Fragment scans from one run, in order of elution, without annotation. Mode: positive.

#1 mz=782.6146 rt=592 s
81.0042; 0.09
135.1150; 0.10
146.9812; 0.50
147.1172; 0.11
148.9886; 0.10
149.1004; 0.11
157.0836; 0.10
165.0909; 0.10
237.2303; 0.11
323.0717; 0.11
420.1744; 0.11
434.1874; 0.28
439.2161; 0.16
468.2505; 0.14
490.2517; 0.20
536.2637; 0.09
546.3085; 0.16
575.5638; 0.09
576.5071; 0.14
577.5076; 0.19
578.5308; 0.21
579.7195; 0.09
597.4819; 0.21
599.5010; 0.16
768.4949; 0.09
779.8106; 0.10
780.4777; 1.00
780.5502; 0.82

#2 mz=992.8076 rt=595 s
89.0621; 0.65
177.1134; 0.63
217.1061; 1.00
220.9489; 0.66
221.1412; 0.54
226.9485; 0.56
263.1479; 0.66
383.2083; 0.66
441.2610; 0.66
442.8759; 0.66
455.3188; 0.56
471.1677; 0.59
514.1913; 0.62
571.4127; 0.59
610.9075; 0.71
612.3493; 0.60
627.1945; 0.63
694.5580; 0.57
696.4372; 0.78
726.8981; 0.63
760.4806; 0.63
799.4452; 0.75
837.8993; 0.57
860.4595; 0.71
923.7839; 0.56
975.7130; 0.57
989.7195; 0.69
990.2266; 0.63

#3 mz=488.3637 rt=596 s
123.1192; 0.23
133.0857; 0.44
158.9617; 0.20
177.1096; 0.21
188.0988; 0.45
210.1094; 0.21
226.9455; 0.20
232.1279; 0.80
254.1423; 0.21
266.1938; 0.23
276.1607; 0.24
314.2472; 0.28
319.1383; 0.26
328.1406; 0.23
336.2602; 0.32
351.1942; 1.00
351.2331; 0.20
351.7073; 0.33
354.0204; 0.24
380.2691; 0.24
422.3992; 0.23
476.8683; 0.20
477.3397; 0.32
477.8407; 0.67
485.2889; 0.56
485.7933; 0.26
486.2991; 0.23
486.7824; 0.21

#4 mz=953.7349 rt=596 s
135.0060; 0.27
169.1908; 0.29
173.0769; 0.60
179.1179; 0.28
184.0783; 0.40
226.9485; 0.31
235.1992; 0.29
281.1695; 0.27
329.2196; 0.27
356.0974; 0.29
392.1165; 0.33
413.2079; 0.26
484.2746; 0.27
511.1771; 0.29
566.2445; 0.27
707.4650; 0.31
760.4734; 0.74
761.4755; 0.54
774.4618; 0.29
804.6345; 0.31
816.2975; 0.29
910.3886; 0.33
946.8701; 0.27
948.7201; 0.28
949.7207; 0.96
950.7330; 1.00
951.5594; 0.48
951.7247; 0.42

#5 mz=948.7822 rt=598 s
113.0542; 0.22
133.0861; 1.00
134.1011; 0.25
158.9615; 0.21
173.0782; 0.41
175.0929; 0.49
216.9181; 0.23
221.1378; 0.36
226.9511; 0.52
265.1640; 0.22
341.3454; 0.24
414.2637; 0.35
444.3167; 0.22
478.2243; 0.23
478.3940; 0.26
560.3740; 0.24
567.9070; 0.22
610.9114; 0.22
621.3967; 0.22
679.4130; 0.22
755.8528; 0.24
756.5448; 0.22
760.4846; 0.25
761.4799; 0.42
762.4940; 0.36
931.6851; 0.23
945.4156; 0.23
946.5173; 0.25

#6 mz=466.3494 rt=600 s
133.0848; 0.28
142.1637; 0.19
153.0989; 0.21
163.1559; 0.19
177.1145; 0.29
188.1036; 0.71
189.1010; 0.22
199.1636; 0.17
214.1376; 0.17
221.1382; 0.19
249.9707; 0.17
254.1384; 0.18
276.1476; 0.19
307.1850; 0.31
329.1828; 0.45
329.6850; 0.23
420.1084; 0.19
427.6624; 0.20
429.6727; 0.17
437.1328; 0.17
437.2480; 0.26
455.3275; 1.00
455.8284; 0.54
456.8442; 0.21
457.3139; 0.18
463.3019; 0.56
463.7823; 0.58
464.3144; 0.21

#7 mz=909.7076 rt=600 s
184.0703; 0.16
226.9507; 0.23
246.0850; 0.18
295.1211; 0.16
378.3394; 0.17
400.2274; 0.17
412.7027; 0.26
430.9120; 0.19
433.3596; 0.15
444.3468; 0.17
461.1581; 0.15
494.9689; 0.17
513.2893; 0.19
525.2728; 0.17
564.7638; 0.16
600.1506; 0.18
719.5245; 0.17
760.4916; 0.17
823.5565; 0.16
838.4926; 0.16
868.5269; 0.15
904.1202; 0.20
905.3292; 0.18
905.6929; 1.00
906.2454; 0.17
906.7038; 0.40
907.5756; 0.16
907.8187; 0.16

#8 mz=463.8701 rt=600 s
134.0921; 0.37
137.0692; 0.27
144.0798; 0.35
166.0969; 0.32
167.0805; 0.27
188.1036; 0.36
210.1170; 0.35
221.1352; 0.34
232.1244; 0.36
240.8136; 0.32
253.2847; 0.26
285.1640; 0.27
298.1642; 0.63
326.7006; 0.33
329.1875; 1.00
329.6977; 0.28
358.2711; 0.37
365.3066; 0.26
373.2051; 0.34
389.7287; 0.36
422.2440; 0.32
437.2350; 0.30
445.9420; 0.30
452.7918; 0.27
455.3302; 0.88
455.8313; 0.73
456.3212; 0.27

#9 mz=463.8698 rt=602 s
142.1566; 0.34
152.1722; 0.38
166.0867; 0.38
188.0982; 0.41
210.1240; 0.41
264.2369; 0.36
276.1444; 0.44
285.1573; 0.41
307.1223; 0.37
324.9157; 0.45
327.1540; 0.32
329.1853; 1.00
329.6854; 0.39
358.2713; 0.49
379.1295; 0.47
393.2072; 0.32
420.4267; 0.35
449.8330; 0.33
455.3249; 0.79
456.3355; 0.35
461.2010; 0.35
461.3568; 0.48

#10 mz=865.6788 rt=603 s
117.0923; 0.24
132.9930; 0.31
150.1320; 0.24
162.1130; 0.24
177.1117; 0.26
226.9486; 0.25
270.0054; 0.23
315.2334; 0.30
437.2078; 0.37
447.2666; 0.28
451.6959; 0.28
547.4829; 0.32
558.5648; 0.30
559.4756; 0.22
583.1490; 0.29
585.2602; 0.26
663.8455; 0.26
665.7398; 0.25
689.3874; 0.24
734.4680; 0.28
761.4844; 0.33
775.8083; 0.23
799.1132; 0.24
831.5413; 0.25
843.0620; 0.23
861.6672; 0.83
862.6755; 1.00
863.6375; 0.24

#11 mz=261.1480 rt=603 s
44.9564; 0.63
77.0930; 0.41
88.0286; 0.36
103.0527; 0.51
112.0264; 0.52
113.0332; 0.39
130.0699; 0.39
147.0663; 0.37
148.0718; 0.42
175.0633; 1.00
176.0682; 0.40
188.0700; 0.26
195.9976; 0.40
208.1443; 0.49
213.2069; 0.48
221.7600; 0.55
222.7596; 0.40
227.1824; 0.61
230.8741; 0.56
237.7696; 0.36
242.9612; 0.39
247.2945; 0.40
251.0288; 0.36
259.0828; 0.81
259.1288; 0.38
259.1512; 0.34
259.2217; 0.39

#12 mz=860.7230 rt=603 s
133.0822; 1.00
155.1814; 0.51
158.9693; 0.47
181.2172; 0.59
229.0366; 0.65
265.9603; 0.63
266.1712; 0.52
270.0051; 0.51
288.0339; 0.53
296.1851; 0.55
301.2092; 0.65
309.2004; 0.66
350.2681; 0.59
355.3283; 0.64
355.4296; 0.65
366.1933; 0.60
380.8670; 0.49
442.2991; 0.59
621.9930; 0.60
623.0207; 0.47
755.5422; 0.48
757.0415; 0.53
789.5240; 0.55
793.4705; 0.75
813.4581; 0.47
844.6293; 0.54
858.2546; 0.67
858.5498; 0.55

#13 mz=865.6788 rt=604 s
97.1037; 0.24
177.1087; 0.28
226.9517; 0.45
417.8356; 0.23
458.8108; 0.29
460.9272; 0.24
480.2459; 0.22
484.2834; 0.26
507.4410; 0.23
585.9003; 0.23
590.4846; 0.28
597.8761; 0.30
687.4345; 0.22
692.1272; 0.24
729.5016; 0.23
734.4720; 0.24
760.4773; 0.29
772.8734; 0.23
794.5184; 0.23
823.8473; 0.30
829.5109; 0.25
861.6644; 1.00
862.4075; 0.24
862.5140; 0.22
862.6758; 0.63
863.3447; 0.30
863.4742; 0.39
863.6458; 0.23

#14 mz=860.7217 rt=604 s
127.0782; 0.53
132.0767; 0.69
141.1618; 0.57
175.0957; 0.54
177.1127; 0.64
198.9680; 0.57
221.1351; 0.49
222.1927; 0.59
226.9511; 0.48
240.2426; 0.51
253.2877; 0.47
259.9043; 0.56
265.9698; 0.62
288.0202; 0.47
289.9956; 0.61
342.3368; 0.53
418.3360; 0.49
448.9932; 0.59
575.5121; 0.60
639.4066; 0.60
676.9369; 0.49
738.4283; 0.49
775.4144; 0.67
806.7919; 0.52
842.1373; 0.52
843.6219; 1.00
844.6548; 0.49
858.6273; 0.56

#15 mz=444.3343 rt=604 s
106.9467; 0.49
109.1078; 0.55
117.1140; 0.48
118.8408; 0.58
122.0683; 0.61
172.1724; 0.50
188.9148; 0.58
232.1246; 0.51
240.9030; 0.46
260.0808; 0.43
268.0181; 0.44
306.9024; 0.60
307.1813; 0.51
307.9071; 0.54
310.9135; 0.67
319.1063; 0.63
323.2176; 0.50
379.1989; 0.45
405.3345; 0.51
425.2379; 0.44
434.3147; 0.73
441.2586; 1.00
441.3694; 0.56
441.7679; 0.49
441.8419; 0.46
442.2896; 0.77

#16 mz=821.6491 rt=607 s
92.1015; 0.34
133.0895; 0.39
146.0787; 0.33
198.1877; 0.34
226.9524; 0.36
282.1415; 0.31
288.1941; 0.48
296.7472; 0.39
315.2124; 0.32
339.2958; 0.57
478.3386; 0.32
484.3409; 0.32
577.5214; 1.00
578.5157; 0.50
655.1097; 0.34
717.4290; 0.34
730.4918; 0.32
741.4060; 0.34
748.4149; 0.38
761.4893; 0.53
778.0106; 0.38
800.6219; 0.33
817.6719; 0.48
818.4625; 0.38
818.5339; 0.32
818.6400; 0.63
819.4428; 0.49
819.8172; 0.40

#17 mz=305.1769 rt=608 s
97.9861; 0.30
113.0587; 0.32
241.7441; 0.31
263.0190; 0.31
263.1288; 0.37
265.2147; 0.29
290.0638; 0.32
303.1027; 1.00
303.1465; 0.38
303.2077; 0.36
303.2983; 0.32

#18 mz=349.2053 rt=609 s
67.0583; 0.72
160.1313; 0.80
196.1233; 1.00
254.8709; 0.74
346.6806; 0.81
347.0792; 1.00
347.6556; 0.69

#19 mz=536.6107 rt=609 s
78.9897; 0.30
122.0950; 0.29
126.0934; 0.30
129.9838; 0.59
132.9634; 0.28
132.9886; 0.37
135.0132; 0.31
148.8089; 0.34
172.9595; 0.37
175.9766; 0.30
197.9779; 0.32
216.1224; 0.30
224.0269; 0.32
256.2545; 0.30
265.9680; 0.30
266.7595; 0.28
272.0862; 0.33
277.9762; 0.34
284.2915; 0.32
287.2769; 0.35
392.8505; 0.31
395.2698; 0.30
398.9035; 0.28
403.3228; 0.32
466.9409; 0.29
533.3743; 0.56
533.9737; 0.31
534.3774; 1.00

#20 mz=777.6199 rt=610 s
95.0871; 0.31
147.1177; 0.28
163.1512; 0.37
165.0841; 0.37
241.1415; 0.29
300.1781; 0.28
378.1299; 0.34
434.1852; 0.39
436.1958; 0.29
441.2980; 0.79
442.2994; 0.41
447.3600; 0.33
459.2162; 0.38
467.3067; 0.29
469.0590; 0.37
490.2545; 0.57
491.2563; 0.30
548.4016; 0.31
558.7145; 0.28
597.0168; 0.31
606.5298; 0.35
637.4777; 0.38
637.6887; 0.37
692.3856; 0.32
756.5778; 0.29
773.4838; 0.31
773.6265; 1.00
775.6239; 0.63

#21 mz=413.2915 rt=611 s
121.0661; 0.40
135.0063; 0.48
145.1257; 0.40
171.0156; 0.46
221.9649; 0.35
224.0181; 0.32
226.9478; 0.42
235.1358; 0.31
251.2374; 0.34
271.1551; 0.30
298.9762; 0.31
301.1394; 1.00
302.1394; 0.31
325.2033; 0.34
349.2938; 0.37
365.1248; 0.31
366.1788; 0.40
386.8634; 0.31
405.6641; 0.50
410.3019; 0.30
410.3745; 0.31
411.0963; 0.32
411.2346; 0.35
411.3052; 0.28
411.3424; 0.38

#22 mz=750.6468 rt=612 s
109.1018; 0.08
137.1370; 0.07
224.0032; 0.12
242.1623; 0.09
250.2796; 0.09
301.1407; 0.27
308.1035; 0.07
344.2511; 0.07
365.1401; 0.07
394.3192; 0.08
413.2643; 1.00
414.2726; 0.40
503.0505; 0.08
514.1789; 0.08
543.0192; 0.07
575.5010; 0.15
576.5182; 0.18
577.3987; 0.08
578.5159; 0.10
667.6011; 0.08
678.5704; 0.08
683.4345; 0.09
709.3615; 0.11
710.3909; 0.08
711.3734; 0.10
711.4470; 0.07
748.4853; 0.12
748.5977; 0.07

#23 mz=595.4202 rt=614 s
129.0893; 0.39
158.9645; 0.40
175.1356; 0.40
188.0629; 0.32
195.0992; 0.40
199.0965; 0.42
213.1375; 0.41
240.9375; 0.42
246.0042; 0.32
262.1744; 0.37
307.2726; 0.34
314.2137; 0.33
314.2808; 0.41
357.2029; 0.32
367.1882; 0.32
396.7683; 0.43
402.9034; 0.42
405.0028; 0.34
427.2022; 0.44
435.2261; 0.36
457.8490; 0.35
469.2372; 0.43
525.2947; 1.00
525.3875; 0.38
530.2238; 0.38
536.2059; 0.36
576.3754; 0.41
591.9323; 0.42

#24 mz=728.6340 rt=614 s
76.1005; 0.26
125.1301; 0.24
127.1502; 0.23
133.0838; 0.75
169.1912; 0.26
177.1136; 0.42
184.0745; 0.78
210.1388; 0.25
226.9477; 0.39
227.1949; 0.23
239.9626; 0.25
265.9681; 0.28
295.1934; 0.26
329.1441; 0.26
342.2567; 0.27
362.9305; 0.33
455.1582; 0.25
573.1701; 0.26
589.5182; 0.75
590.5165; 0.30
594.9425; 0.27
707.8212; 0.36
710.4334; 0.29
711.5621; 1.00
712.5740; 0.31
725.4553; 0.29
726.4988; 0.35
726.5936; 0.26

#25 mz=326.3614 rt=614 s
108.0672; 0.67
110.0349; 0.59
180.0863; 0.58
185.7861; 0.62
207.1412; 0.65
212.7601; 0.90
283.1521; 0.78
285.0167; 0.68
285.2836; 0.51
306.1611; 0.52
324.2458; 0.80
324.3175; 1.00

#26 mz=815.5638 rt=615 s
95.0890; 0.88
121.0967; 0.64
128.8792; 0.63
189.0876; 0.68
219.2077; 0.55
266.0451; 0.85
269.9702; 0.72
301.2097; 0.69
304.9646; 0.61
313.2623; 0.56
352.8018; 0.56
414.2813; 0.60
423.2390; 0.56
427.2847; 0.60
435.9156; 0.60
446.4051; 0.57
512.8125; 0.64
571.4327; 0.61
574.3807; 0.64
577.5185; 1.00
582.8233; 0.57
612.9512; 0.99
734.4937; 0.56
752.5385; 0.57
760.4958; 0.60
771.3879; 0.73
812.5518; 0.64
813.0339; 0.59

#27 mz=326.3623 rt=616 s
127.1346; 0.32
129.9884; 0.30
138.1361; 0.31
139.9921; 0.33
180.0783; 0.28
190.8620; 0.33
203.9292; 0.34
246.0480; 0.26
269.3070; 0.26
284.2943; 1.00
285.2965; 0.66
286.3081; 0.41
298.2473; 0.25
324.2255; 0.28
324.3243; 0.30

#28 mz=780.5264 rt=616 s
159.1176; 0.24
189.1588; 0.22
194.9964; 0.20
226.9520; 0.22
244.1139; 0.24
283.2626; 0.24
294.1346; 0.24
301.2063; 0.24
305.2427; 0.23
312.2946; 0.27
347.7448; 0.30
358.1547; 0.21
376.2107; 0.20
378.1263; 0.21
389.2582; 0.23
400.1883; 0.21
434.1919; 1.00
435.1958; 0.38
447.3558; 0.22
462.6857; 0.22
490.2507; 0.31
491.2477; 0.52
493.7267; 0.26
537.2480; 0.24
546.3231; 0.42
566.2863; 0.28
695.5828; 0.21
777.5746; 0.30

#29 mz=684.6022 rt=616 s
128.9538; 0.32
133.0851; 0.62
158.9119; 0.29
161.1117; 0.31
162.0880; 0.42
177.1043; 0.33
182.9735; 0.33
185.0789; 0.36
226.0985; 0.33
247.2136; 0.28
275.0020; 0.36
295.7475; 0.33
297.3099; 0.28
309.2780; 0.29
311.3011; 0.32
327.3273; 0.31
327.8855; 0.42
353.2280; 0.29
423.3331; 0.33
509.0032; 0.28
516.9165; 0.28
541.4160; 0.30
547.4730; 0.30
639.9033; 0.33
667.5302; 1.00
667.5823; 0.40
668.5434; 0.57
680.4582; 0.31

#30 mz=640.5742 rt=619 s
133.0852; 0.45
177.1125; 0.41
208.9236; 0.43
226.9507; 0.42
262.1349; 0.39
265.1666; 0.52
270.9734; 0.41
279.2519; 0.43
283.2716; 0.45
305.1839; 0.45
311.2936; 0.78
336.9294; 0.40
343.1447; 0.40
365.8973; 0.40
399.2777; 0.41
461.0526; 0.51
485.5074; 0.41
492.2605; 0.42
515.8815; 0.41
554.3074; 0.44
570.3209; 0.59
607.5696; 0.55
610.3093; 0.41
620.3385; 0.47
623.5059; 1.00
624.5176; 0.58
633.5607; 0.44
638.5487; 0.40

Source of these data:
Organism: Pseudomonas
Acquired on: maXis
Preparation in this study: Bacterial cultures extracted with ethyl acetate or methanol; LC-MS on a maXis qTOF.
Sample: extract: methanol
Dataset: Pseudomonas Isolates HumanLung CF
Repository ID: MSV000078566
